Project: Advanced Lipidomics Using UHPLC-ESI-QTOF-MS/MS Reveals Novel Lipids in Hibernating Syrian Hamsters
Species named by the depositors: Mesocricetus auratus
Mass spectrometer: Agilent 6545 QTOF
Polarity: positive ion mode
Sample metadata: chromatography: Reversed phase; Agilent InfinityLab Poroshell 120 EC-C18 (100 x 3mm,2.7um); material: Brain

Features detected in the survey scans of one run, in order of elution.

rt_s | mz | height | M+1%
171 | 646.408 | 3.3e3 | -
171 | 638.437 | 2.2e3 | 31
172 | 343.296 | 2.9e4 | 18
173 | 480.308 | 1.7e4 | 25
173 | 502.290 | 3.0e3 | 32
175 | 526.314 | 7.5e3 | 27
175 | 548.296 | 2.2e3 | 25
177 | 680.449 | 2.3e3 | -
177 | 491.384 | 9.1e3 | 33
178 | 300.289 | 4.3e3 | 23
179 | 455.313 | 8.2e3 | 31
180 | 433.331 | 6.5e3 | 29
180 | 316.321 | 3.3e4 | 19
180 | 435.333 | 7.4e3 | 27
180 | 660.423 | 4.0e3 | 41
180 | 461.360 | 3.0e3 | 32
180 | 457.317 | 2.5e3 | 30
181 | 493.386 | 1.8e4 | 25
181 | 475.389 | 3.2e3 | 43
182 | 417.337 | 3.1e3 | 33
183 | 694.465 | 3.1e3 | 36
184 | 595.202 | 2.5e3 | 50
184 | 467.384 | 4.9e3 | -
184 | 370.332 | 3.8e4 | 23
184 | 554.175 | 5.6e3 | 49
184 | 477.355 | 2.1e3 | 30
185 | 371.101 | 7.3e3 | 33
185 | 650.439 | 4.6e3 | 41
185 | 428.384 | 2.3e3 | 36
185 | 438.298 | 2.7e3 | 25
186 | 676.381 | 2.8e3 | 36
189 | 326.305 | 4.1e3 | 27
192 | 300.289 | 5.6e3 | 24
192 | 402.357 | 3.0e3 | -
193 | 435.287 | 6.3e3 | 26
193 | 511.351 | 9.0e3 | 22
195 | 416.348 | 3.1e3 | -
196 | 417.338 | 3.5e3 | 36
196 | 524.371 | 6.3e3 | -
197 | 428.374 | 4.6e3 | 32
197 | 430.389 | 2.5e3 | -
200 | 415.321 | 7.9e3 | 30
200 | 491.384 | 1.9e4 | 28
200 | 455.313 | 5.3e3 | 31
200 | 397.310 | 2.3e3 | -
200 | 412.389 | 2.1e3 | 27
201 | 525.367 | 2.5e3 | 34
202 | 326.305 | 7.6e3 | 23
202 | 384.358 | 3.4e3 | -
202 | 397.353 | 2.4e3 | 26
203 | 357.311 | 9.6e4 | 18
203 | 474.390 | 2.6e3 | -
203 | 482.323 | 2.5e3 | 28
203 | 608.392 | 6.4e3 | 32
204 | 550.386 | 2.7e3 | 36
204 | 622.408 | 6.3e3 | 40
206 | 316.321 | 2.1e4 | 20
206 | 566.345 | 5.1e3 | 31
206 | 548.334 | 3.1e3 | 28
207 | 606.387 | 2.9e3 | 39
208 | 524.372 | 7.9e4 | 24
208 | 468.387 | 2.4e3 | 31
208 | 546.353 | 6.4e3 | 26
208 | 582.424 | 3.8e3 | 34
208 | 104.107 | 2.6e3 | -
208 | 455.337 | 2.2e3 | 33
209 | 508.340 | 1.8e4 | 26
209 | 580.361 | 5.0e3 | 34
209 | 530.322 | 2.7e3 | 36
209 | 495.329 | 2.3e3 | 43
212 | 383.327 | 3.5e3 | 29
212 | 353.266 | 9.1e3 | 23
213 | 526.288 | 3.3e3 | 21
213 | 482.324 | 3.9e4 | 24
213 | 331.284 | 9.8e3 | 18
213 | 504.306 | 6.6e3 | 28
213 | 313.274 | 3.6e3 | 22
213 | 348.311 | 3.0e3 | 21
214 | 550.386 | 3.6e3 | 38
215 | 727.600 | 3.7e3 | 41
219 | 470.399 | 4.4e3 | 44
219 | 674.439 | 2.5e3 | 43
219 | 508.339 | 5.6e3 | 27
221 | 491.384 | 1.5e4 | 32
221 | 450.357 | 5.9e3 | 28
221 | 455.313 | 2.7e3 | 32
222 | 523.410 | 2.3e3 | 35
224 | 444.380 | 1.7e5 | 24
224 | 228.196 | 1.3e4 | 16
224 | 408.308 | 7.0e3 | 28
224 | 632.392 | 3.5e3 | 38
225 | 628.194 | 1.0e4 | 53
225 | 669.221 | 6.0e3 | 55
227 | 688.455 | 3.5e3 | 41
231 | 328.321 | 4.3e3 | 20
232 | 646.408 | 4.1e3 | 31
234 | 466.329 | 4.5e3 | -
236 | 444.380 | 1.3e5 | 23
236 | 228.196 | 8.5e3 | 14
236 | 244.190 | 2.8e3 | -
236 | 408.308 | 4.5e3 | -
236 | 824.565 | 9.5e3 | 44
239 | 792.574 | 7.0e3 | 49
239 | 808.570 | 8.3e3 | 47
240 | 587.426 | 2.3e3 | 32
242 | 457.327 | 2.7e3 | 37
243 | 399.369 | 4.9e3 | 29
244 | 791.562 | 2.2e3 | -
247 | 428.388 | 2.9e3 | -
249 | 394.346 | 3.4e3 | -
252 | 381.297 | 3.5e3 | 29
253 | 536.371 | 2.7e3 | 33
258 | 497.394 | 4.1e3 | 36
258 | 793.577 | 2.6e3 | -
259 | 743.239 | 4.1e3 | 59
259 | 439.342 | 3.8e3 | -
259 | 702.213 | 7.9e3 | 65
259 | 341.305 | 3.9e3 | 25
259 | 474.378 | 2.4e3 | -
260 | 359.316 | 1.0e4 | -
260 | 376.342 | 4.7e3 | 24
260 | 381.297 | 2.0e4 | 22
260 | 391.284 | 9.8e3 | 28
260 | 149.023 | 2.9e3 | -
260 | 747.591 | 2.5e3 | 45
260 | 783.663 | 2.3e3 | 50
261 | 360.319 | 2.5e3 | 19
261 | 128.954 | 2.3e3 | -
263 | 367.336 | 3.0e4 | 25
263 | 385.346 | 9.5e3 | 31
263 | 395.305 | 3.4e3 | 22
263 | 409.321 | 2.6e3 | 24
263 | 423.336 | 2.3e3 | -
264 | 790.557 | 4.7e3 | 48
264 | 635.462 | 2.8e3 | 37
264 | 788.543 | 9.8e3 | 42
264 | 371.316 | 4.5e3 | 25
264 | 749.551 | 2.3e3 | -
265 | 449.337 | 3.4e3 | -
267 | 401.342 | 1.8e5 | 25
267 | 823.658 | 2.4e4 | 51
267 | 423.326 | 3.6e3 | 32
267 | 142.123 | 2.6e3 | -
268 | 807.557 | 2.1e3 | -
272 | 788.544 | 7.3e3 | 40
275 | 748.548 | 8.2e3 | 44
275 | 764.544 | 6.5e3 | 47
275 | 399.325 | 4.7e3 | 30
280 | 746.533 | 3.5e3 | 52
282 | 788.544 | 6.8e3 | 41
282 | 806.554 | 4.5e3 | -
283 | 581.453 | 6.9e3 | 38
283 | 790.559 | 4.7e3 | 42
287 | 369.428 | 2.5e3 | -
288 | 763.559 | 2.9e3 | -
288 | 779.555 | 2.3e3 | -
290 | 368.425 | 8.0e3 | -
290 | 817.259 | 6.8e3 | 77
290 | 776.232 | 6.1e3 | 64
291 | 772.549 | 5.1e3 | 44
294 | 591.473 | 3.4e3 | 36
297 | 776.581 | 8.9e4 | 42
297 | 798.562 | 6.3e3 | 46
297 | 834.632 | 3.1e3 | 38
298 | 818.589 | 3.4e3 | 52
299 | 338.342 | 5.2e3 | 24
301 | 802.595 | 7.3e3 | 52
303 | 850.628 | 6.4e3 | 43
303 | 815.560 | 3.3e3 | 54
303 | 1065.041 | 2.7e3 | 105
303 | 654.577 | 6.3e3 | 42
304 | 638.583 | 4.9e3 | -
307 | 764.543 | 3.1e3 | -
307 | 748.548 | 3.0e3 | -
310 | 636.567 | 4.4e3 | 42
311 | 800.577 | 3.0e3 | -
312 | 850.628 | 7.8e3 | 46
312 | 776.582 | 1.1e5 | 41
312 | 792.577 | 1.1e5 | 42
312 | 814.557 | 6.7e3 | 46
312 | 798.562 | 6.7e3 | -
312 | 834.632 | 4.7e3 | 56
317 | 802.595 | 5.4e3 | 49
318 | 774.565 | 3.9e4 | 42
328 | 891.277 | 3.6e3 | 86
328 | 850.250 | 2.9e3 | -
328 | 851.251 | 2.6e3 | 77
331 | 941.476 | 2.8e3 | 62
332 | 657.235 | 5.6e3 | 27
332 | 1181.750 | 2.3e3 | 59
332 | 941.977 | 2.9e3 | 24
334 | 774.565 | 1.8e4 | 45
341 | 820.606 | 3.6e3 | -
343 | 367.336 | 4.8e3 | 30
347 | 804.610 | 5.6e3 | 43
348 | 429.373 | 3.7e3 | -
352 | 774.564 | 5.6e3 | 45
362 | 599.503 | 2.2e3 | 46
367 | 776.580 | 1.6e4 | 45
367 | 820.606 | 6.2e3 | 49
367 | 804.611 | 5.4e3 | 45
374 | 589.461 | 5.4e3 | -
376 | 802.595 | 3.6e3 | 55
380 | 383.330 | 8.4e3 | 31
383 | 726.587 | 2.2e3 | -
384 | 744.598 | 2.6e3 | 53
389 | 225.131 | 2.2e3 | -
390 | 793.549 | 2.4e3 | -
390 | 752.522 | 2.8e3 | 39
396 | 719.533 | 4.5e3 | 45
396 | 678.507 | 3.0e3 | 44
399 | 728.603 | 7.6e3 | 48
399 | 750.585 | 3.4e3 | 45
401 | 385.346 | 2.6e4 | 27
404 | 728.522 | 3.5e3 | 53
405 | 769.548 | 3.0e3 | 46
410 | 222.112 | 6.4e3 | -
418 | 577.519 | 2.9e3 | 45
420 | 102.128 | 8.5e3 | -
422 | 139.123 | 4.1e3 | -
433 | 640.587 | 4.7e3 | 48
434 | 409.321 | 3.4e3 | -
434 | 759.564 | 2.9e3 | 46
434 | 725.557 | 4.9e3 | -
435 | 733.549 | 2.7e3 | 42
435 | 726.558 | 2.2e3 | -
436 | 703.576 | 1.2e5 | 39
436 | 627.534 | 8.3e3 | 46
436 | 887.563 | 2.9e3 | 50
436 | 656.539 | 3.0e3 | 40
437 | 598.486 | 3.2e3 | 48
437 | 577.519 | 8.0e3 | -
437 | 909.546 | 4.9e3 | 55
438 | 771.514 | 3.4e3 | 40
438 | 578.522 | 3.2e3 | -
439 | 706.539 | 9.8e4 | 37
440 | 764.591 | 1.1e4 | -
441 | 765.594 | 4.5e3 | 25
442 | 369.351 | 3.8e3 | 29
443 | 457.321 | 2.3e3 | 34
444 | 443.305 | 3.1e3 | 32
444 | 735.587 | 2.7e3 | 48
445 | 395.305 | 4.0e3 | -
445 | 429.289 | 2.9e3 | 30
445 | 536.503 | 2.9e3 | 46
445 | 423.336 | 2.8e3 | -
445 | 902.488 | 2.2e3 | -
446 | 594.557 | 1.6e4 | 36
447 | 864.622 | 8.2e3 | 51
447 | 880.506 | 3.3e3 | 58
448 | 859.528 | 3.3e3 | 32
448 | 806.570 | 2.8e4 | 45
449 | 836.544 | 2.6e4 | 45
449 | 858.525 | 6.7e3 | -
449 | 784.509 | 2.9e3 | 51
450 | 763.531 | 4.9e3 | -
451 | 762.528 | 1.1e4 | -
454 | 729.591 | 1.9e4 | 42
454 | 790.607 | 3.7e4 | 42
454 | 754.536 | 8.3e3 | -
455 | 732.556 | 2.1e5 | 41
455 | 755.539 | 3.4e3 | 29
460 | 764.523 | 2.5e4 | 40
460 | 786.505 | 4.6e3 | -
462 | 766.529 | 2.8e3 | -
462 | 789.546 | 2.7e3 | -
464 | 788.543 | 6.1e3 | -
467 | 840.622 | 5.0e3 | -
468 | 782.570 | 3.7e4 | 45
468 | 841.625 | 2.2e3 | 36
469 | 721.549 | 6.8e3 | 40
473 | 705.590 | 2.3e3 | 53
475 | 222.112 | 6.5e3 | -
476 | 822.583 | 2.3e3 | 35
477 | 821.580 | 4.5e3 | -
479 | 780.552 | 4.2e3 | -
480 | 758.570 | 4.6e4 | 44
481 | 740.522 | 1.0e4 | 44
481 | 712.497 | 3.9e3 | 25
482 | 747.566 | 1.5e5 | 38
482 | 706.539 | 4.7e4 | 37
482 | 577.519 | 1.8e4 | 39
482 | 805.617 | 5.0e3 | 51
482 | 816.622 | 3.8e3 | -
482 | 711.493 | 8.5e3 | -
482 | 689.511 | 3.5e3 | 51
483 | 733.475 | 4.0e3 | -
485 | 717.590 | 2.8e3 | 51
491 | 881.564 | 2.4e3 | -
491 | 720.554 | 1.1e4 | 43
493 | 774.583 | 2.6e3 | -
494 | 773.580 | 5.8e3 | -
496 | 797.580 | 3.8e3 | -
497 | 756.553 | 4.0e3 | 44
498 | 225.131 | 2.3e3 | -
502 | 725.510 | 2.4e3 | 46
503 | 577.519 | 7.0e3 | 42
504 | 761.580 | 1.3e4 | 45
508 | 747.573 | 5.9e3 | 30
509 | 746.570 | 1.4e4 | -
514 | 749.530 | 2.7e3 | 27
515 | 748.527 | 5.5e3 | -
516 | 784.585 | 3.2e3 | -
520 | 605.550 | 3.0e3 | -
529 | 766.581 | 2.1e4 | 43
529 | 744.598 | 1.2e4 | -
529 | 726.588 | 8.5e3 | 44
529 | 802.651 | 3.0e3 | -
530 | 745.602 | 5.3e3 | -
538 | 668.619 | 4.8e3 | 46
538 | 539.523 | 3.0e3 | -
539 | 520.509 | 5.3e3 | 39
539 | 596.573 | 3.3e4 | 36
539 | 538.519 | 8.0e3 | -
539 | 560.501 | 6.5e3 | 35
540 | 724.527 | 2.7e3 | 46
545 | 836.595 | 2.3e3 | -
546 | 835.592 | 4.3e3 | -
546 | 769.562 | 3.6e3 | 44
546 | 789.660 | 6.9e3 | 47
547 | 731.609 | 8.1e5 | 42
547 | 753.590 | 9.5e4 | 40
548 | 104.107 | 3.2e3 | -
549 | 1465.170 | 6.7e3 | 92
549 | 1487.151 | 3.0e3 | 103
550 | 755.072 | 3.7e3 | 46
551 | 772.526 | 9.7e3 | -
551 | 734.574 | 2.4e6 | 47
551 | 792.626 | 7.1e5 | 44
551 | 1468.135 | 3.2e4 | 86
551 | 838.556 | 9.0e3 | 49
551 | 1490.116 | 6.9e3 | 88
552 | 540.304 | 2.6e3 | 28
552 | 756.554 | 1.6e5 | 39
552 | 773.529 | 4.1e3 | 38
553 | 757.055 | 6.5e3 | 18
554 | 841.529 | 2.3e3 | -
555 | 810.601 | 3.1e3 | -
562 | 836.607 | 3.9e3 | -
562 | 786.657 | 2.2e4 | 46
562 | 893.657 | 3.9e3 | 35
562 | 856.582 | 2.4e3 | -
563 | 750.586 | 3.2e4 | 41
563 | 834.602 | 3.0e4 | 47
563 | 892.654 | 7.5e3 | -
563 | 1494.147 | 3.1e3 | -
564 | 728.604 | 2.0e4 | 45
564 | 710.593 | 3.0e3 | -
564 | 565.539 | 8.0e3 | -
564 | 1495.150 | 2.6e3 | -
565 | 622.590 | 6.6e4 | 37
565 | 586.518 | 8.1e3 | 38
565 | 1510.165 | 3.3e3 | -
565 | 564.536 | 1.9e4 | -
565 | 546.525 | 1.0e4 | 36
566 | 1511.167 | 3.2e3 | -
566 | 791.563 | 4.8e3 | -
568 | 821.649 | 1.3e4 | -
568 | 798.543 | 1.1e4 | -
569 | 783.071 | 1.2e4 | -
569 | 782.571 | 2.2e5 | -
569 | 1542.150 | 1.4e4 | 94
569 | 799.546 | 5.3e3 | -
569 | 1162.360 | 2.7e3 | 141
570 | 760.591 | 3.0e6 | 57
570 | 818.642 | 8.0e5 | 47
570 | 1520.171 | 8.9e4 | 95
570 | 864.571 | 1.0e4 | 49
570 | 783.574 | 9.5e4 | 19
574 | 890.566 | 3.2e3 | -
574 | 867.546 | 2.7e3 | 54
576 | 790.560 | 1.1e4 | -
577 | 663.455 | 6.0e4 | 41
578 | 721.509 | 1.9e5 | 45
578 | 685.435 | 2.4e3 | -
579 | 724.516 | 2.7e3 | -
581 | 815.539 | 4.0e3 | -
582 | 792.555 | 5.7e4 | 43
583 | 814.536 | 9.1e3 | -
583 | 768.596 | 2.3e3 | 48
583 | 850.607 | 5.1e3 | 53
584 | 808.582 | 4.1e3 | 51
584 | 836.518 | 3.4e3 | -
585 | 844.654 | 2.0e4 | 48
585 | 786.602 | 7.1e4 | 43
586 | 827.679 | 2.5e3 | -
586 | 848.658 | 2.9e3 | 49
587 | 808.665 | 3.5e3 | -
588 | 826.676 | 4.1e3 | -
588 | 720.544 | 2.3e3 | -
589 | 740.520 | 4.0e3 | 52
590 | 776.592 | 2.7e3 | 46
590 | 718.538 | 2.3e4 | 40
592 | 868.653 | 3.4e3 | 53
594 | 810.601 | 2.4e4 | 46
601 | 748.585 | 4.6e3 | 40
603 | 734.624 | 4.6e3 | 29
604 | 733.622 | 1.0e4 | -
605 | 533.443 | 2.2e3 | -
606 | 532.439 | 5.9e3 | -
